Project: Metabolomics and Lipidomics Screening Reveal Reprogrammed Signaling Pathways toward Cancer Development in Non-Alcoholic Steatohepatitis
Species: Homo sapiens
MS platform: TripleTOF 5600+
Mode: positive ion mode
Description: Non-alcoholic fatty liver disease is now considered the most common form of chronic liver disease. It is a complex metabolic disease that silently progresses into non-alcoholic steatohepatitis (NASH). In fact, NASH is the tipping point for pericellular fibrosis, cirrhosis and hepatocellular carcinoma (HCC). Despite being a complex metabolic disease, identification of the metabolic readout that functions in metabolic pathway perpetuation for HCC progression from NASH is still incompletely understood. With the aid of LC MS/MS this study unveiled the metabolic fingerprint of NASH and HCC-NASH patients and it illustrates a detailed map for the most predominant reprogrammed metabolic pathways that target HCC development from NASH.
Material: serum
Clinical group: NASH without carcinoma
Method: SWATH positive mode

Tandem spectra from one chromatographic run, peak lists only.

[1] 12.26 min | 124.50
# Mass|int
118.0864|999
58.0662|667
59.0496|653
73.0651|441
59.0714|247
79.0529|184
65.0390|182
106.0657|176
114.0926|152
121.0282|150
72.0815|146
115.0583|140
70.0676|134
122.0979|117
91.0564|107
109.0997|98
84.0837|81
93.0629|79
77.0418|78
67.0536|77
82.0613|75
51.0227|72

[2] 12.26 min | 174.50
# Mass|int
163.0380|999
149.0228|829
170.0977|802
135.0452|679
162.1135|572
135.1103|484
105.0694|428
156.0826|404
59.0485|393
121.0994|389
73.0631|384
120.0805|354
92.0528|340
91.0532|339
153.0679|322
163.1143|319
84.9584|318
77.0365|312
93.0680|302
123.1173|289
159.0748|265
81.0689|263

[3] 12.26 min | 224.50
# Mass|int
208.1691|999
180.1732|569
149.0220|458
205.1572|364
163.1453|320
209.1640|193
69.0687|191
81.0691|180
55.0534|173
181.1632|164
198.1852|155
107.0838|146
93.0692|138
159.0650|134
121.0992|132
95.0850|130
173.1301|127
83.0849|119
212.0179|118
165.0542|114
222.1138|106
177.0510|105

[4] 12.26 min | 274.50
# Mass|int
149.0237|999
266.1741|137
150.0258|129
205.0837|76
121.0283|47
191.0858|40
270.2824|36
255.1864|33
267.1703|32
133.0995|31
228.2298|28
57.0688|28
217.1917|26
179.0692|21
195.1275|21
201.0488|20
254.2088|20

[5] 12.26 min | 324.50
# Mass|int
314.2357|999
85.0294|255
315.2368|207
255.1161|177
315.1334|147
299.1392|144
227.1209|122
317.1110|112
297.1299|107
283.1059|104
255.1532|99
269.1319|86
287.1560|74
313.1929|74
321.1246|73
112.8945|72
199.1744|66
319.2038|64
187.1232|60
241.0979|59
316.1455|59
307.1351|58

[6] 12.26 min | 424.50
# Mass|int
414.3004|999
412.2863|810
413.1325|570
409.1968|550
221.0844|414
414.1350|359
415.2578|319
402.3037|297
402.2292|295
413.2889|284
207.0332|284
337.2486|272
355.2669|271
112.8960|269
295.1043|269
422.2659|253
185.1262|219
177.1167|218
405.2434|198
410.2521|198
401.2325|197
147.0613|185

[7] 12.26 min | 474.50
# Mass|int
445.1180|999
341.0173|899
446.1190|688
147.0642|527
429.0921|475
207.0319|463
470.2771|408
463.2704|405
209.1156|386
343.0198|373
459.1707|373
221.0822|370
244.1873|323
281.0504|317
453.2131|292
468.2450|287
463.1934|286
462.1280|286
369.1198|282
112.8940|279
464.2646|276
457.1857|274

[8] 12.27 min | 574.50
# Mass|int
389.2735|999
353.2498|515
371.2607|382
329.2481|346
357.2805|342
355.2651|266
551.2628|248
407.2812|215
390.2755|198
373.2733|164
553.2576|148
335.2415|130
557.3698|115
343.2621|110
563.2827|91
255.2106|90
356.2701|87
387.2589|85
552.2626|84
354.2526|81
569.2606|79
372.2686|78

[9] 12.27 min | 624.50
# Mass|int
621.2721|999
605.2929|456
622.2780|387
610.1884|311
389.2712|309
607.2922|308
390.2747|263
611.1877|186
606.2907|184
355.0697|183
601.3486|161
353.2500|139
608.2989|132
371.2600|130
600.3351|128
612.1818|110
619.4934|105
407.2816|99
617.4688|98
354.2557|91
429.2630|87
355.2638|78

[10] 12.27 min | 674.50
# Mass|int
651.3242|999
659.2215|780
657.2332|610
652.3212|557
661.2310|506
653.3260|484
658.2393|474
667.3378|465
665.3350|421
664.3088|378
662.2942|339
663.3053|320
665.2382|303
664.3842|303
666.3283|279
669.3173|274
657.3484|258
655.3365|252
654.3306|246
650.3265|232
662.2249|229
529.2145|226

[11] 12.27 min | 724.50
# Mass|int
714.3358|999
721.2183|822
710.1685|779
704.4399|720
703.2056|629
643.2549|585
711.3035|562
711.1525|524
713.3096|507
705.2340|487
701.3719|450
717.3193|438
177.0908|434
709.3829|432
718.2870|399
707.2073|397
659.2114|366
721.1127|366
716.3273|362
715.3388|362
718.7620|328
707.3403|324

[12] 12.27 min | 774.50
# Mass|int
731.6937|999
769.4169|839
760.2250|552
758.5782|478
759.4075|404
771.4062|394
772.4094|382
764.6683|366
758.2283|355
759.2364|318
753.3362|316
772.3022|308
766.1191|295
757.1291|294
751.5067|291
725.2484|285
758.4118|281
755.9836|280
732.6931|277
763.1981|257
761.3979|257
757.3724|256
